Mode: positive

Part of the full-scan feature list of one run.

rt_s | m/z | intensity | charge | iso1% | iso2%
1059 | 124.091 | 9.4e0 | - | - | -
1059 | 682.659 | 5.4e1 | - | - | -
1059 | 615.556 | 4.9e1 | - | - | -
1059 | 587.518 | 3.7e1 | - | - | -
1059 | 707.649 | 3.6e1 | - | - | -
1059 | 733.746 | 2.4e1 | - | - | -
1060 | 553.543 | 5.0e1 | - | - | -
1060 | 751.540 | 3.2e1 | - | - | -
1060 | 653.582 | 2.9e1 | - | - | -
1060 | 556.467 | 2.3e1 | - | - | -
1060 | 774.752 | 2.1e1 | - | - | -
1060 | 473.354 | 2.0e1 | - | - | -
1060 | 147.937 | 1.4e1 | - | - | -
1060 | 557.474 | 3.2e1 | - | - | -
1060 | 532.496 | 2.7e1 | - | - | -
1060 | 498.510 | 2.7e1 | - | - | -
1060 | 481.457 | 1.8e1 | - | - | -
1061 | 689.666 | 4.8e1 | - | - | -
1061 | 561.514 | 4.7e1 | - | - | -
1061 | 600.545 | 4.1e1 | - | - | -
1061 | 709.672 | 3.6e1 | - | - | -
1061 | 512.516 | 3.6e1 | - | - | -
1061 | 520.487 | 3.1e1 | - | - | -
1061 | 530.473 | 1.8e1 | - | - | -
1061 | 965.631 | 1.5e1 | - | - | -
1061 | 695.505 | 1.5e1 | - | - | -
1061 | 529.435 | 3.0e1 | - | - | -
1061 | 339.357 | 1.4e1 | - | - | -
1061 | 467.438 | 1.0e1 | - | - | -
1062 | 717.674 | 4.4e1 | - | - | -
1062 | 521.477 | 4.4e1 | - | - | -
1062 | 546.496 | 4.0e1 | - | - | -
1062 | 357.263 | 3.7e1 | - | - | -
1062 | 626.648 | 3.1e1 | - | - | -
1062 | 519.457 | 2.5e1 | - | - | -
1062 | 595.478 | 2.5e1 | - | - | -
1062 | 544.487 | 2.3e1 | - | - | -
1062 | 517.457 | 2.2e1 | - | - | -
1062 | 563.530 | 5.0e1 | - | - | -
1062 | 574.532 | 5.0e1 | - | - | -
1062 | 671.620 | 4.8e1 | - | - | -
1062 | 629.576 | 4.8e1 | - | - | -
1062 | 641.576 | 3.9e1 | - | - | -
1062 | 494.465 | 3.9e1 | - | - | -
1062 | 586.512 | 3.9e1 | - | - | -
1062 | 445.315 | 3.7e1 | - | - | -
1062 | 498.499 | 3.4e1 | - | - | -
1062 | 507.475 | 2.8e1 | - | - | -
1062 | 385.291 | 2.6e1 | - | - | -
1062 | 694.505 | 2.4e1 | - | - | -
1062 | 478.433 | 1.9e1 | - | - | -
1062 | 771.670 | 1.7e1 | - | - | -
1063 | 684.642 | 4.2e1 | - | - | -
1063 | 625.650 | 4.1e1 | - | - | -
1063 | 559.500 | 3.8e1 | - | - | -
1063 | 313.238 | 2.7e1 | - | - | -
1063 | 490.423 | 1.6e1 | - | - | -
1063 | 475.394 | 1.2e1 | - | - | -
1063 | 589.541 | 5.0e1 | - | - | -
1063 | 551.534 | 4.7e1 | - | - | -
1063 | 599.533 | 4.1e1 | - | - | -
1063 | 583.599 | 3.4e1 | - | - | -
1063 | 509.479 | 3.2e1 | - | - | -
1063 | 570.599 | 3.2e1 | - | - | -
1063 | 406.339 | 3.0e1 | - | - | -
1063 | 765.530 | 2.8e1 | - | - | -
1063 | 371.283 | 2.7e1 | - | - | -
1063 | 507.464 | 2.7e1 | - | - | -
1063 | 443.339 | 2.5e1 | - | - | -
1063 | 752.516 | 2.4e1 | - | - | -
1063 | 511.499 | 2.2e1 | - | - | -
1063 | 556.455 | 1.9e1 | - | - | -
1064 | 706.704 | 5.0e1 | - | - | -
1064 | 556.573 | 2.6e1 | - | - | -
1064 | 588.553 | 5.5e1 | - | - | -
1064 | 685.644 | 4.2e1 | - | - | -
1064 | 525.513 | 3.7e1 | - | - | -
1064 | 484.380 | 2.1e1 | - | - | -
1064 | 528.549 | 2.1e1 | - | - | -
1064 | 501.406 | 2.0e1 | - | - | -
1064 | 479.437 | 1.8e1 | - | - | -
1064 | 393.307 | 1.4e1 | - | - | -
1065 | 582.591 | 5.4e1 | - | - | -
1065 | 560.521 | 5.1e1 | - | - | -
1065 | 685.630 | 5.0e1 | - | - | -
1065 | 697.646 | 4.5e1 | - | - | -
1065 | 534.495 | 3.9e1 | - | - | -
1065 | 537.517 | 3.9e1 | - | - | -
1065 | 687.654 | 3.8e1 | - | - | -
1065 | 663.469 | 3.5e1 | - | - | -
1065 | 413.277 | 3.3e1 | - | - | -
1065 | 401.290 | 3.2e1 | - | - | -
1065 | 533.482 | 3.1e1 | - | - | -
1065 | 772.717 | 2.8e1 | - | - | -
1065 | 637.461 | 1.0e1 | - | - | -
1066 | 642.592 | 5.2e1 | - | - | -
1066 | 547.496 | 4.9e1 | - | - | -
1066 | 510.500 | 4.6e1 | - | - | -
1066 | 668.614 | 4.3e1 | - | - | -
1066 | 523.507 | 3.8e1 | - | - | -
1066 | 217.109 | 3.1e1 | - | - | -
1066 | 512.524 | 3.1e1 | - | - | -
1066 | 496.485 | 2.7e1 | - | - | -
1066 | 737.704 | 2.4e1 | - | - | -
1066 | 716.711 | 4.2e1 | - | - | -
1066 | 521.483 | 4.1e1 | - | - | -
1066 | 573.513 | 4.0e1 | - | - | -
1066 | 545.481 | 3.2e1 | - | - | -
1067 | 567.567 | 5.2e1 | - | - | -
1067 | 536.515 | 5.1e1 | - | - | -
1067 | 613.552 | 5.1e1 | - | - | -
1067 | 669.613 | 3.9e1 | - | - | -
1067 | 522.513 | 3.3e1 | - | - | -
1067 | 597.506 | 3.0e1 | - | - | -
1067 | 558.494 | 3.0e1 | - | - | -
1067 | 542.568 | 2.9e1 | - | - | -
1067 | 339.351 | 2.0e1 | - | - | -
1067 | 680.688 | 4.5e1 | - | - | -
1067 | 571.487 | 4.1e1 | - | - | -
1067 | 341.268 | 2.0e1 | - | - | -
1068 | 655.593 | 4.2e1 | - | - | -
1068 | 543.464 | 2.6e1 | - | - | -
1068 | 514.545 | 1.6e1 | - | - | -
1068 | 671.636 | 5.0e1 | - | - | -
1070 | 178.997 | 4.0e1 | - | - | -
1070 | 224.996 | 3.4e1 | - | - | -
1070 | 163.991 | 2.3e1 | - | - | -
1070 | 196.000 | 2.1e1 | - | - | -
1070 | 159.971 | 4.8e1 | - | - | -
1070 | 158.008 | 4.4e1 | - | - | -
1070 | 240.893 | 3.3e1 | - | - | -
1070 | 491.724 | 2.4e1 | - | - | -
1070 | 487.740 | 1.9e1 | - | - | -
1070 | 225.897 | 1.9e1 | - | - | -
1071 | 126.968 | 4.5e1 | - | - | -
1071 | 199.989 | 2.8e1 | - | - | -
1071 | 127.969 | 1.9e1 | - | - | -
1071 | 124.962 | 2.9e1 | - | - | -
1071 | 108.965 | 2.7e1 | - | - | -
1071 | 520.728 | 2.5e1 | - | - | -
1071 | 130.011 | 2.2e1 | - | - | -
1072 | 425.766 | 3.7e1 | - | - | -
1072 | 214.897 | 2.7e1 | - | - | -
1072 | 430.735 | 2.3e1 | - | - | -
1072 | 473.719 | 1.2e1 | - | - | -
1073 | 396.747 | 4.9e1 | - | - | -
1073 | 429.745 | 3.3e1 | - | - | -
1073 | 212.890 | 2.6e1 | - | - | -
1073 | 133.934 | 5.1e1 | - | - | -
1073 | 293.859 | 4.3e1 | - | - | -
1073 | 174.963 | 3.9e1 | - | - | -
1074 | 360.810 | 2.1e1 | - | - | -
1074 | 456.764 | 1.5e1 | - | - | -
1074 | 149.993 | 1.4e1 | - | - | -
1074 | 513.693 | 1.3e1 | - | - | -
1074 | 153.984 | 3.5e1 | - | - | -
1075 | 102.016 | 1.5e1 | - | - | -
1075 | 325.837 | 1.5e1 | - | - | -
1076 | 156.969 | 4.8e1 | - | - | -
1076 | 300.902 | 2.7e1 | - | - | -
1076 | 420.789 | 2.5e1 | - | - | -
1076 | 149.957 | 4.1e1 | - | - | -
1076 | 155.983 | 2.3e1 | - | - | -
1076 | 140.996 | 1.6e1 | - | - | -
1077 | 494.823 | 3.2e1 | - | - | -
1077 | 125.971 | 2.5e1 | - | - | -
1077 | 375.797 | 1.8e1 | - | - | -
1077 | 127.457 | 1.7e1 | - | - | -
1077 | 570.722 | 1.5e1 | - | - | -
1077 | 496.716 | 1.2e1 | - | - | -
1077 | 467.810 | 1.1e1 | - | - | -
1078 | 109.022 | 2.4e1 | - | - | -
1078 | 176.978 | 2.2e1 | - | - | -
1078 | 117.970 | 1.2e1 | - | - | -
1078 | 206.436 | 9.1e0 | - | - | -
1078 | 304.892 | 4.3e1 | - | - | -
1078 | 110.522 | 3.4e1 | - | - | -
1078 | 137.990 | 3.0e1 | - | - | -
1078 | 127.973 | 1.9e1 | - | - | -
1078 | 176.973 | 1.9e1 | - | - | -
1078 | 129.959 | 1.6e1 | - | - | -
1078 | 268.892 | 1.0e1 | - | - | -
1079 | 259.889 | 3.9e1 | - | - | -
1079 | 301.895 | 2.1e1 | - | - | -
1079 | 136.463 | 1.5e1 | - | - | -
1079 | 180.996 | 1.4e1 | - | - | -
1079 | 131.937 | 2.4e1 | - | - | -
1079 | 217.864 | 2.1e1 | - | - | -
1079 | 131.971 | 1.8e1 | - | - | -
1079 | 134.477 | 1.0e1 | - | - | -
1080 | 512.823 | 3.2e1 | - | - | -
1080 | 148.475 | 1.7e1 | - | - | -
1080 | 451.803 | 1.9e1 | - | - | -
1080 | 148.971 | 1.1e1 | - | - | -
1081 | 364.800 | 1.5e1 | - | - | -
1081 | 125.473 | 1.3e1 | - | - | -
1081 | 238.375 | 1.2e1 | - | - | -
1081 | 260.883 | 3.1e1 | - | - | -
1081 | 271.893 | 1.6e1 | - | - | -
1081 | 163.999 | 1.0e1 | - | - | -
